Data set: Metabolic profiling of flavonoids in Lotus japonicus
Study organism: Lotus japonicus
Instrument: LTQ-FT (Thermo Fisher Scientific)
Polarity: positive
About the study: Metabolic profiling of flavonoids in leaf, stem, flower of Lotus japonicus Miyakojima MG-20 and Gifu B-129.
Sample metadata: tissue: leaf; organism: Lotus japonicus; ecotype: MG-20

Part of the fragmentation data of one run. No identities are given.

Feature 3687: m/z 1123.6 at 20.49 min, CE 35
mass/charge | 994.6 | 1037.6 | 1065.6 | 1066.6 | 1067.6 | 1105.6 | 1106.7 | 1107.7
norm. int. | 84 | 43 | 999 | 605 | 175 | 244 | 154 | 49

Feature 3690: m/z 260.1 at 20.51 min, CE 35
mass/charge | 98.0 | 99.1 | 242.1 | 243.2
norm. int. | 999 | 49 | 311 | 43

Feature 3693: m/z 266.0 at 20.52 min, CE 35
mass/charge | 249.0
norm. int. | 999

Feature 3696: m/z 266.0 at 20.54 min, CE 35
mass/charge | 249.0
norm. int. | 999

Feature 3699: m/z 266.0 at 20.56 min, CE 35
mass/charge | 249.0
norm. int. | 999

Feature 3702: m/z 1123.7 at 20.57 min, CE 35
mass/charge | 994.6 | 995.6 | 1065.7 | 1066.6 | 1067.7 | 1105.7 | 1106.7 | 1107.7
norm. int. | 75 | 44 | 999 | 602 | 199 | 224 | 171 | 51

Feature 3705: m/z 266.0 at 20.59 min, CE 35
mass/charge | 249.0
norm. int. | 999

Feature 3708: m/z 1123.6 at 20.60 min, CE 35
mass/charge | 994.6 | 995.7 | 1037.6 | 1065.6 | 1066.7 | 1067.6 | 1095.7 | 1105.7 | 1106.7 | 1107.7
norm. int. | 110 | 46 | 45 | 999 | 668 | 216 | 41 | 226 | 165 | 68

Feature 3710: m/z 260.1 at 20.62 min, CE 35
mass/charge | 98.0 | 99.1 | 242.1 | 243.2
norm. int. | 999 | 53 | 342 | 47

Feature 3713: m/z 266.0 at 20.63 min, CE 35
mass/charge | 249.0
norm. int. | 999

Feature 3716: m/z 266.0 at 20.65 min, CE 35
mass/charge | 249.0
norm. int. | 999

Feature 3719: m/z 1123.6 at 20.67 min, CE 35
mass/charge | 994.6 | 995.6 | 1065.6 | 1066.7 | 1067.7 | 1105.6 | 1106.6 | 1107.8
norm. int. | 77 | 43 | 999 | 641 | 166 | 206 | 162 | 52

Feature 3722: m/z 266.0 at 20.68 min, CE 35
mass/charge | 249.1
norm. int. | 999

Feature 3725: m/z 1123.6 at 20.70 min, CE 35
mass/charge | 994.6 | 1037.6 | 1065.6 | 1066.6 | 1067.6 | 1105.6 | 1106.6 | 1107.7
norm. int. | 68 | 56 | 999 | 584 | 198 | 221 | 145 | 63

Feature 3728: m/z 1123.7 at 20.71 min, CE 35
mass/charge | 994.6 | 995.6 | 1065.6 | 1066.7 | 1067.6 | 1095.6 | 1105.6 | 1106.6 | 1107.7
norm. int. | 72 | 40 | 999 | 598 | 198 | 40 | 239 | 152 | 54

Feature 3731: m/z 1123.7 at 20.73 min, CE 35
mass/charge | 994.6 | 995.6 | 1065.6 | 1066.6 | 1067.7 | 1105.7 | 1106.7
norm. int. | 67 | 42 | 999 | 556 | 185 | 211 | 127

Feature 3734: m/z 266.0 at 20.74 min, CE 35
mass/charge | 249.1
norm. int. | 999

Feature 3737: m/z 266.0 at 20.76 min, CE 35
mass/charge | 249.1
norm. int. | 999

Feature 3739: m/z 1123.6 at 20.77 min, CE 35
mass/charge | 994.5 | 995.5 | 1065.6 | 1066.6 | 1067.6 | 1095.6 | 1105.7 | 1106.6 | 1107.7
norm. int. | 81 | 61 | 999 | 651 | 188 | 41 | 275 | 163 | 61

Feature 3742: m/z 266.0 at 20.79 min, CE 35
mass/charge | 249.1
norm. int. | 999

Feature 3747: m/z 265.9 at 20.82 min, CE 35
mass/charge | 249.0
norm. int. | 999

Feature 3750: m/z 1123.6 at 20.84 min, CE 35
mass/charge | 994.6 | 995.6 | 1065.7 | 1066.6 | 1067.6 | 1095.6 | 1105.7 | 1106.7 | 1107.8
norm. int. | 72 | 41 | 999 | 642 | 184 | 44 | 270 | 154 | 61

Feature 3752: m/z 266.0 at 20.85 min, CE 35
mass/charge | 249.0
norm. int. | 999

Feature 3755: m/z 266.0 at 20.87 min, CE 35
mass/charge | 249.1
norm. int. | 999

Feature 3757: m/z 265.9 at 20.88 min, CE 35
mass/charge | 249.0
norm. int. | 999

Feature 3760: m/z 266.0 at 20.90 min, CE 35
mass/charge | 249.0
norm. int. | 999

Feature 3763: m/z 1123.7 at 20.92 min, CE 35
mass/charge | 994.5 | 995.5 | 1065.6 | 1066.6 | 1067.7 | 1105.7 | 1106.7 | 1107.7
norm. int. | 80 | 45 | 999 | 540 | 195 | 240 | 152 | 50

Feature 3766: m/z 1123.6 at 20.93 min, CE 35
mass/charge | 994.5 | 1065.6 | 1066.6 | 1067.6 | 1105.7 | 1106.7 | 1107.7
norm. int. | 69 | 999 | 625 | 187 | 249 | 157 | 44

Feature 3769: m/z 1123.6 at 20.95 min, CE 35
mass/charge | 994.6 | 995.6 | 1065.7 | 1066.6 | 1067.7 | 1105.6 | 1106.7 | 1107.7
norm. int. | 62 | 43 | 999 | 578 | 177 | 210 | 137 | 41

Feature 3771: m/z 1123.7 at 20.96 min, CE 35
mass/charge | 994.6 | 995.6 | 1037.6 | 1065.6 | 1066.6 | 1067.6 | 1105.7 | 1106.7 | 1107.7
norm. int. | 80 | 49 | 42 | 999 | 656 | 208 | 257 | 173 | 57

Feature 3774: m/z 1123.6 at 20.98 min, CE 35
mass/charge | 994.5 | 995.6 | 1065.6 | 1066.6 | 1067.7 | 1095.6 | 1105.6 | 1106.7 | 1107.7
norm. int. | 54 | 50 | 999 | 599 | 172 | 41 | 260 | 140 | 59

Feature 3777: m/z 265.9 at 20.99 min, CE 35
mass/charge | 249.2
norm. int. | 999

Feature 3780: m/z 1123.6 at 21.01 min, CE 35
mass/charge | 994.6 | 1065.7 | 1066.6 | 1067.6 | 1105.7 | 1106.7 | 1107.6
norm. int. | 80 | 999 | 616 | 170 | 236 | 150 | 50

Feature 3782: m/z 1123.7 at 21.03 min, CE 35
mass/charge | 994.6 | 995.6 | 1065.7 | 1066.7 | 1067.7 | 1105.6 | 1106.7 | 1107.8
norm. int. | 67 | 53 | 999 | 607 | 207 | 233 | 171 | 52

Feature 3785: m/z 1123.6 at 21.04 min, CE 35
mass/charge | 994.6 | 995.6 | 1065.6 | 1066.6 | 1067.6 | 1105.7 | 1106.7 | 1107.8
norm. int. | 64 | 54 | 999 | 578 | 168 | 235 | 149 | 50

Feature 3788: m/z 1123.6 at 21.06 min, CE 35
mass/charge | 994.7 | 1065.6 | 1066.6 | 1067.6 | 1105.7 | 1106.7 | 1107.8
norm. int. | 84 | 999 | 636 | 206 | 227 | 160 | 43

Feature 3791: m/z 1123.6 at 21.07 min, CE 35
mass/charge | 994.5 | 995.6 | 1065.6 | 1066.6 | 1067.6 | 1105.6 | 1106.7 | 1107.7
norm. int. | 95 | 46 | 999 | 619 | 176 | 244 | 152 | 50

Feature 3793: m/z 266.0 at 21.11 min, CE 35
mass/charge | 249.1
norm. int. | 999

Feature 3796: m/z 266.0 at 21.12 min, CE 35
mass/charge | 249.0
norm. int. | 999

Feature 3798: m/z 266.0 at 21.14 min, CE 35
mass/charge | 249.0
norm. int. | 999

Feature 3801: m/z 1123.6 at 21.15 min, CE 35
mass/charge | 994.5 | 1065.6 | 1066.6 | 1067.6 | 1105.7 | 1106.6
norm. int. | 63 | 999 | 553 | 186 | 208 | 132

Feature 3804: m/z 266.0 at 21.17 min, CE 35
mass/charge | 249.0
norm. int. | 999

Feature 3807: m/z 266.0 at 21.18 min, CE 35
mass/charge | 249.0
norm. int. | 999

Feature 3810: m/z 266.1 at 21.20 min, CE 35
mass/charge | 249.0
norm. int. | 999

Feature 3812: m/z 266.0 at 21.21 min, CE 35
mass/charge | 249.0
norm. int. | 999

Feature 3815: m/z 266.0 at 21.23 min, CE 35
mass/charge | 249.0
norm. int. | 999

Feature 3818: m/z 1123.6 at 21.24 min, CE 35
mass/charge | 994.5 | 1065.6 | 1066.6 | 1067.6 | 1105.7 | 1106.7 | 1107.8
norm. int. | 71 | 999 | 602 | 173 | 216 | 150 | 51

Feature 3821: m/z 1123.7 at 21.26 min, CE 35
mass/charge | 994.5 | 995.5 | 1037.6 | 1065.6 | 1066.6 | 1067.7 | 1105.7 | 1106.6 | 1107.7
norm. int. | 73 | 51 | 41 | 999 | 645 | 190 | 229 | 152 | 55

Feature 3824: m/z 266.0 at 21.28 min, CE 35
mass/charge | 249.1
norm. int. | 999

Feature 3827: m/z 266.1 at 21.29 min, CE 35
mass/charge | 249.0
norm. int. | 999

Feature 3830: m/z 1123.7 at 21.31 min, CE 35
mass/charge | 994.6 | 1065.6 | 1066.7 | 1067.8 | 1105.7 | 1106.7 | 1107.8
norm. int. | 67 | 999 | 577 | 194 | 230 | 154 | 52

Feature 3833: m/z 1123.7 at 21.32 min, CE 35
mass/charge | 994.6 | 995.6 | 1065.7 | 1066.6 | 1067.7 | 1105.7 | 1106.7 | 1107.7
norm. int. | 73 | 41 | 999 | 610 | 187 | 231 | 146 | 51

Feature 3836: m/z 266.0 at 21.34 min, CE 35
mass/charge | 249.0
norm. int. | 999

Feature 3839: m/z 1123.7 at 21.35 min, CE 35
mass/charge | 994.7 | 995.6 | 1065.7 | 1066.7 | 1067.7 | 1105.7 | 1106.7 | 1107.8
norm. int. | 47 | 46 | 999 | 581 | 221 | 223 | 150 | 64

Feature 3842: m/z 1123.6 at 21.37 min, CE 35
mass/charge | 994.6 | 995.6 | 1065.7 | 1066.7 | 1067.7 | 1105.7 | 1106.7 | 1107.8
norm. int. | 88 | 43 | 999 | 597 | 193 | 246 | 160 | 58

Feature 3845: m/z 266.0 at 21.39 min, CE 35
mass/charge | 249.0
norm. int. | 999

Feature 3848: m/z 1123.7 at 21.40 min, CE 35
mass/charge | 994.6 | 995.6 | 1065.6 | 1066.6 | 1067.7 | 1105.7 | 1106.6 | 1107.6
norm. int. | 74 | 43 | 999 | 600 | 222 | 246 | 153 | 58

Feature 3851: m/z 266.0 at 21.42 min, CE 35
mass/charge | 249.0
norm. int. | 999

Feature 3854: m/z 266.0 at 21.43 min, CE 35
mass/charge | 249.0
norm. int. | 999

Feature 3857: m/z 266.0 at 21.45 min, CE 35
mass/charge | 249.0
norm. int. | 999

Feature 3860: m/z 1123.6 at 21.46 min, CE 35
mass/charge | 994.6 | 1065.7 | 1066.6 | 1067.6 | 1105.7 | 1106.7 | 1107.7
norm. int. | 77 | 999 | 558 | 180 | 227 | 147 | 49

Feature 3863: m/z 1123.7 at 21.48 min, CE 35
mass/charge | 994.6 | 995.6 | 1065.6 | 1066.6 | 1067.6 | 1105.7 | 1106.7 | 1107.6
norm. int. | 66 | 43 | 999 | 578 | 195 | 240 | 148 | 55

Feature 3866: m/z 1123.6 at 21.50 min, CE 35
mass/charge | 994.7 | 1065.7 | 1066.6 | 1067.7 | 1105.6 | 1106.7 | 1107.7
norm. int. | 76 | 999 | 628 | 197 | 244 | 153 | 52

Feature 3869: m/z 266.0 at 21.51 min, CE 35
mass/charge | 249.0
norm. int. | 999

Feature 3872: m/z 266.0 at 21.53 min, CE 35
mass/charge | 249.1
norm. int. | 999

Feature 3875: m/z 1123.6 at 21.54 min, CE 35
mass/charge | 994.6 | 995.7 | 1065.6 | 1066.7 | 1067.7 | 1105.7 | 1106.7 | 1107.7
norm. int. | 81 | 47 | 999 | 638 | 171 | 218 | 155 | 47

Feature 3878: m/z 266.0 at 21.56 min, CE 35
mass/charge | 249.1
norm. int. | 999

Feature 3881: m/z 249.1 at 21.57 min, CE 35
mass/charge | 101.0 | 114.9 | 117.0 | 173.0 | 175.0
norm. int. | 59 | 319 | 115 | 999 | 74

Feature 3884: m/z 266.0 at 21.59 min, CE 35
mass/charge | 249.0
norm. int. | 999

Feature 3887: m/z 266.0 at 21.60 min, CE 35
mass/charge | 249.2
norm. int. | 999

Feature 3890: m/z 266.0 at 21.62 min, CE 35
mass/charge | 249.2
norm. int. | 999

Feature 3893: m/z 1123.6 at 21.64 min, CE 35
mass/charge | 994.6 | 995.6 | 1065.6 | 1066.6 | 1067.6 | 1105.6 | 1106.7 | 1107.8
norm. int. | 69 | 45 | 999 | 583 | 185 | 233 | 150 | 43

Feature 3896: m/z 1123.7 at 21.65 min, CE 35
mass/charge | 994.6 | 995.6 | 1065.6 | 1066.6 | 1067.7 | 1095.6 | 1105.6 | 1106.7 | 1107.6
norm. int. | 84 | 56 | 999 | 673 | 193 | 41 | 230 | 139 | 49

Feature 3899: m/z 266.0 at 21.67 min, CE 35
mass/charge | 249.2
norm. int. | 999

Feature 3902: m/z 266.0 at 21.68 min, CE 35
mass/charge | 249.0
norm. int. | 999

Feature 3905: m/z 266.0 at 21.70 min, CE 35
mass/charge | 249.0
norm. int. | 999

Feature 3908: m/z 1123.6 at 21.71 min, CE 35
mass/charge | 994.5 | 995.6 | 1065.6 | 1066.7 | 1067.6 | 1095.6 | 1105.7 | 1106.7 | 1107.7
norm. int. | 94 | 55 | 999 | 642 | 185 | 40 | 246 | 168 | 62

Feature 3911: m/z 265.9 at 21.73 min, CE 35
mass/charge | 249.1
norm. int. | 999

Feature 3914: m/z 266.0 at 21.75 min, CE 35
mass/charge | 249.1
norm. int. | 999

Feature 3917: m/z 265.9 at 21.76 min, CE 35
mass/charge | 249.0
norm. int. | 999

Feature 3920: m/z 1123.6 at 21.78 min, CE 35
mass/charge | 994.6 | 995.7 | 1065.6 | 1066.7 | 1067.6 | 1105.7 | 1106.7 | 1107.8
norm. int. | 78 | 43 | 999 | 638 | 171 | 216 | 151 | 49

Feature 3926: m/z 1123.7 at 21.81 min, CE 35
mass/charge | 994.5 | 995.6 | 1065.6 | 1066.6 | 1067.7 | 1105.6 | 1106.6 | 1107.7
norm. int. | 80 | 48 | 999 | 629 | 193 | 212 | 191 | 43

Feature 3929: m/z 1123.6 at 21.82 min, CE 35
mass/charge | 994.6 | 995.6 | 1037.7 | 1065.6 | 1066.7 | 1067.6 | 1105.6 | 1106.6 | 1107.7
norm. int. | 68 | 47 | 44 | 999 | 620 | 208 | 233 | 180 | 58

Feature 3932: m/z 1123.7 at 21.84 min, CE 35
mass/charge | 994.6 | 995.6 | 1065.7 | 1066.6 | 1067.6 | 1105.7 | 1106.7 | 1107.7
norm. int. | 75 | 53 | 999 | 629 | 186 | 243 | 186 | 42

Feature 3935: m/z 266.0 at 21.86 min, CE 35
mass/charge | 249.1
norm. int. | 999

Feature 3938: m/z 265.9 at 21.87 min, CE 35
mass/charge | 249.1
norm. int. | 999

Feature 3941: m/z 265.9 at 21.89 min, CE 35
mass/charge | 249.1
norm. int. | 999

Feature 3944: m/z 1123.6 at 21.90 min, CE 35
mass/charge | 994.6 | 1065.6 | 1066.7 | 1067.7 | 1105.7 | 1106.7 | 1107.8
norm. int. | 72 | 999 | 620 | 193 | 225 | 141 | 50

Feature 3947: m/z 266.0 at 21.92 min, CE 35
mass/charge | 249.0
norm. int. | 999

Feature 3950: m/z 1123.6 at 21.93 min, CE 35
mass/charge | 994.6 | 1065.6 | 1066.6 | 1067.6 | 1105.7 | 1106.7 | 1107.8
norm. int. | 73 | 999 | 613 | 209 | 199 | 155 | 49

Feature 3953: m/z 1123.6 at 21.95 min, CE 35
mass/charge | 994.6 | 995.6 | 1065.6 | 1066.6 | 1067.7 | 1095.6 | 1105.7 | 1106.7 | 1107.8
norm. int. | 68 | 40 | 999 | 574 | 189 | 47 | 234 | 166 | 56

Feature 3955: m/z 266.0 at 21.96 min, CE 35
mass/charge | 249.0
norm. int. | 999

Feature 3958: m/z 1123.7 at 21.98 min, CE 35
mass/charge | 994.6 | 1037.7 | 1065.6 | 1066.7 | 1067.6 | 1105.6 | 1106.7 | 1107.8
norm. int. | 78 | 40 | 999 | 619 | 177 | 249 | 148 | 40

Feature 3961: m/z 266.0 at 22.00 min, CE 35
mass/charge | 249.0
norm. int. | 999

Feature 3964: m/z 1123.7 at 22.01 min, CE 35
mass/charge | 994.6 | 995.6 | 1065.6 | 1066.6 | 1067.6 | 1095.6 | 1105.6 | 1106.7 | 1107.7
norm. int. | 80 | 55 | 999 | 592 | 191 | 41 | 226 | 164 | 47

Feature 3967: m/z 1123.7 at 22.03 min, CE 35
mass/charge | 994.5 | 995.6 | 1065.6 | 1066.6 | 1067.6 | 1105.6 | 1106.7 | 1107.6
norm. int. | 69 | 42 | 999 | 610 | 157 | 237 | 145 | 59

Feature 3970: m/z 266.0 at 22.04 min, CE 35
mass/charge | 249.1
norm. int. | 999

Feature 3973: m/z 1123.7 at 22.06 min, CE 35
mass/charge | 994.6 | 1065.6 | 1066.6 | 1067.6 | 1105.7 | 1106.7 | 1107.7
norm. int. | 80 | 999 | 602 | 207 | 233 | 145 | 50

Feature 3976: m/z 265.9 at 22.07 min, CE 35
mass/charge | 249.1
norm. int. | 999

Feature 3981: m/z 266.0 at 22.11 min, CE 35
mass/charge | 249.1
norm. int. | 999

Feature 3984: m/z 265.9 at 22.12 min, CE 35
mass/charge | 249.0
norm. int. | 999

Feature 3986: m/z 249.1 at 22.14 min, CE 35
mass/charge | 101.1 | 115.0 | 117.0 | 173.0 | 174.1 | 175.1 | 231.1
norm. int. | 52 | 326 | 113 | 999 | 59 | 60 | 52

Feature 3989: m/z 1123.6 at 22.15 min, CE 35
mass/charge | 994.7 | 995.6 | 1065.7 | 1066.6 | 1067.6 | 1095.6 | 1105.7 | 1106.7 | 1107.6
norm. int. | 65 | 57 | 999 | 573 | 169 | 40 | 220 | 149 | 50

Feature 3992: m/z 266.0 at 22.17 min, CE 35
mass/charge | 249.0
norm. int. | 999

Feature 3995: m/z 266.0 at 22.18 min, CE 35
mass/charge | 249.0
norm. int. | 999

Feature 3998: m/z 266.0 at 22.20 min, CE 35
mass/charge | 249.0
norm. int. | 999

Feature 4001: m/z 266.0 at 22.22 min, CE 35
mass/charge | 249.0
norm. int. | 999

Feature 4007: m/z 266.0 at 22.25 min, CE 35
mass/charge | 249.1
norm. int. | 999

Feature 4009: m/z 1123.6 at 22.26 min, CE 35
mass/charge | 994.5 | 995.6 | 1065.7 | 1066.7 | 1067.7 | 1095.6 | 1105.6 | 1106.6 | 1107.8
norm. int. | 80 | 50 | 999 | 575 | 188 | 41 | 238 | 145 | 56

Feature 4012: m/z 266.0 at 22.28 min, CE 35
mass/charge | 249.2
norm. int. | 999

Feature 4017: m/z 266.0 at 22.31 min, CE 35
mass/charge | 249.0
norm. int. | 999

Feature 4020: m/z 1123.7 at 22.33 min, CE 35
mass/charge | 994.6 | 995.7 | 1065.6 | 1066.7 | 1067.7 | 1095.7 | 1105.6 | 1106.7 | 1107.8
norm. int. | 73 | 44 | 999 | 569 | 172 | 44 | 197 | 154 | 41

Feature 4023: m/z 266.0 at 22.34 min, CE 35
mass/charge | 249.0
norm. int. | 999

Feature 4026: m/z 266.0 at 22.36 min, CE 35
mass/charge | 249.1
norm. int. | 999

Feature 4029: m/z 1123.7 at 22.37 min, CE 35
mass/charge | 994.6 | 995.5 | 1065.6 | 1066.6 | 1067.7 | 1105.6 | 1106.6 | 1107.7
norm. int. | 72 | 41 | 999 | 609 | 199 | 240 | 162 | 48

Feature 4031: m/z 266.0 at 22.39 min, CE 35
mass/charge | 249.1
norm. int. | 999

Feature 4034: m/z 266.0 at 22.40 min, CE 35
mass/charge | 249.1
norm. int. | 999

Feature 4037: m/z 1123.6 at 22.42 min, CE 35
mass/charge | 994.6 | 995.6 | 1065.6 | 1066.6 | 1067.7 | 1105.6 | 1106.7 | 1107.8
norm. int. | 73 | 46 | 999 | 576 | 177 | 217 | 151 | 63
